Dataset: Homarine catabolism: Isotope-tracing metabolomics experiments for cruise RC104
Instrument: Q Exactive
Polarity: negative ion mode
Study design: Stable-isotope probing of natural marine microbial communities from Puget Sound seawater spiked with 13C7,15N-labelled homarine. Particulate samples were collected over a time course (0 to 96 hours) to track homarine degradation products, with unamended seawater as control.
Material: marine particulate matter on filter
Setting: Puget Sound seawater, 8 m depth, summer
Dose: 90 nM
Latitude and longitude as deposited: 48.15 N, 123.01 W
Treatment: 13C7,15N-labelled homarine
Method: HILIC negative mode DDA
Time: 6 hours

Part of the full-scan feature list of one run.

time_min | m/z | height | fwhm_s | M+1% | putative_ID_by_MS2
9.53 | 306.6780 | 1.5e5 | 50 | - |
9.56 | 114.0548 | 1.6e5 | 15 | - |
9.58 | 61.9871 | 2.1e6 | 11 | - |
9.58 | 184.8222 | 2.7e5 | 60 | - |
9.58 | 214.0808 | 1.6e5 | 52 | 14 |
9.60 | 182.8242 | 5.7e5 | 59 | - |
9.60 | 304.6803 | 2.0e5 | 51 | - |
9.63 | 74.9925 | 3.6e5 | 23 | - |
9.67 | 61.9871 | 2.0e6 | 13 | - |
9.67 | 90.9701 | 6.5e5 | 114 | - |
9.67 | 152.9949 | 2.3e5 | 37 | - |
9.71 | 61.0008 | 1.4e5 | 6 | - |
9.75 | 252.7365 | 2.3e5 | 11 | - |
9.77 | 250.7387 | 4.0e5 | 11 | - |
9.77 | 248.7408 | 1.6e5 | 11 | - |
9.77 | 241.7577 | 1.2e5 | 11 | - |
9.80 | 74.9926 | 3.4e5 | 32 | - |
9.82 | 61.0005 | 1.6e5 | 11 | - |
9.84 | 206.7887 | 4.3e5 | 14 | 3 |
9.84 | 178.8147 | 2.1e5 | 18 | - |
9.86 | 204.7910 | 3.3e5 | 14 | - |
9.86 | 176.8166 | 1.4e5 | 18 | - |
9.88 | 197.8074 | 7.1e5 | 31 | - |
9.88 | 209.9486 | 5.6e5 | 15 | 11 |
9.88 | 195.8103 | 5.3e5 | 32 | 4 |
9.88 | 199.8045 | 3.4e5 | 31 | - |
9.88 | 138.8746 | 1.2e5 | 11 | - |
9.94 | 61.1148 | 1.1e5 | 15 | - |
9.98 | 61.0006 | 1.5e5 | 13 | - |
10.01 | 182.9294 | 9.4e5 | 19 | 12 |
10.06 | 136.8621 | 1.3e5 | 84 | - |
10.08 | 172.8409 | 1.6e5 | 17 | 21 |
10.08 | 61.0008 | 1.6e5 | 12 | - |
10.11 | 174.8387 | 1.9e5 | 21 | 12 |
10.11 | 145.0510 | 1.4e5 | 5 | - |
10.13 | 83.0238 | 3.5e5 | 13 | - |
10.13 | 92.0242 | 1.4e5 | 13 | - |
10.15 | 208.9342 | 1.4e5 | 21 | - |
10.16 | 61.0005 | 1.7e5 | 6 | - |
10.16 | 214.0813 | 1.2e5 | 24 | - |
10.19 | 136.8765 | 2.2e5 | 30 | - |
10.19 | 244.0825 | 1.3e5 | 19 | - |
10.21 | 134.8638 | 2.3e5 | 89 | - |
10.21 | 138.8746 | 1.8e5 | 19 | - |
10.22 | 155.0011 | 5.1e5 | 22 | - |
10.22 | 134.8650 | 1.3e5 | 89 | - |
10.24 | 132.8668 | 4.4e5 | 88 | - |
10.24 | 164.8385 | 1.5e5 | 11 | - |
10.24 | 212.9395 | 1.5e5 | 16 | 15 |
10.24 | 154.9930 | 1.4e5 | 13 | - |
10.26 | 216.0985 | 2.4e5 | 28 | 13 | Alanyl-l-glutamine, C8H15N3O4 [M-H]-
10.35 | 94.9238 | 5.5e5 | 53 | - |
10.35 | 127.0502 | 4.2e5 | 14 | 6 |
10.54 | 148.8629 | 1.6e5 | 24 | - |
10.58 | 132.0556 | 1.5e5 | 13 | - |
10.62 | 70.9448 | 6.6e5 | 41 | - |
10.62 | 72.9419 | 5.7e5 | 40 | - |
10.64 | 289.0697 | 2.8e5 | 18 | 9 |
10.64 | 148.8628 | 1.8e5 | 7 | - |
10.64 | 248.0515 | 1.2e5 | 48 | - |
10.71 | 217.0480 | 2.2e5 | 15 | 8 |
10.75 | 74.9389 | 1.2e5 | 45 | - |
10.79 | 96.9685 | 1.4e7 | 59 | 0 |
10.79 | 61.9871 | 6.4e6 | 54 | - |
10.79 | 117.0182 | 2.6e5 | 50 | - |
10.83 | 148.8629 | 2.2e5 | 11 | - |
10.83 | 97.9719 | 1.5e5 | 54 | - |
10.85 | 92.9268 | 8.0e5 | 71 | - |
10.88 | 146.8658 | 7.3e5 | 53 | - |
10.88 | 167.0124 | 1.7e5 | 30 | - |
10.90 | 245.0430 | 4.0e5 | 22 | 10 |
10.90 | 154.0170 | 4.0e5 | 39 | - |
10.92 | 126.9025 | 2.7e5 | 59 | - |
10.94 | 135.0288 | 3.5e5 | 31 | 5 |
10.96 | 128.8995 | 1.9e5 | 56 | - |
10.98 | 167.0779 | 2.1e5 | 21 | - |
10.98 | 88.0028 | 1.2e5 | 53 | - |
11.00 | 144.8687 | 8.0e5 | 53 | - |
11.00 | 148.8629 | 2.2e5 | 14 | - |
11.04 | 94.9238 | 5.1e5 | 14 | - |
11.04 | 164.8385 | 1.2e5 | 14 | - |
11.06 | 92.9587 | 2.0e5 | 66 | 13 |
11.08 | 130.8882 | 5.2e6 | 60 | 10 |
11.08 | 128.8911 | 4.5e6 | 60 | 12 |
11.08 | 61.0007 | 1.5e5 | 15 | - |
11.10 | 157.9074 | 1.6e6 | 30 | - |
11.10 | 110.9248 | 4.3e5 | 56 | 11 |
11.10 | 134.8825 | 2.5e5 | 60 | - |
11.10 | 108.9363 | 2.1e5 | 47 | - |
11.14 | 215.0323 | 4.8e5 | 15 | 9 |
11.14 | 164.8384 | 1.4e5 | 6 | - |
11.14 | 61.0008 | 1.2e5 | 6 | - |
11.16 | 155.9102 | 2.0e6 | 34 | 11 |
11.16 | 159.9046 | 3.7e5 | 18 | - |
11.16 | 112.9219 | 2.7e5 | 56 | - |
11.16 | 162.8415 | 1.7e5 | 30 | - |
11.16 | 134.8936 | 1.6e5 | 83 | - |
11.16 | 158.9081 | 1.5e5 | 24 | - |
11.18 | 182.9294 | 8.4e5 | 10 | 11 |
11.18 | 94.9238 | 3.0e5 | 6 | - |
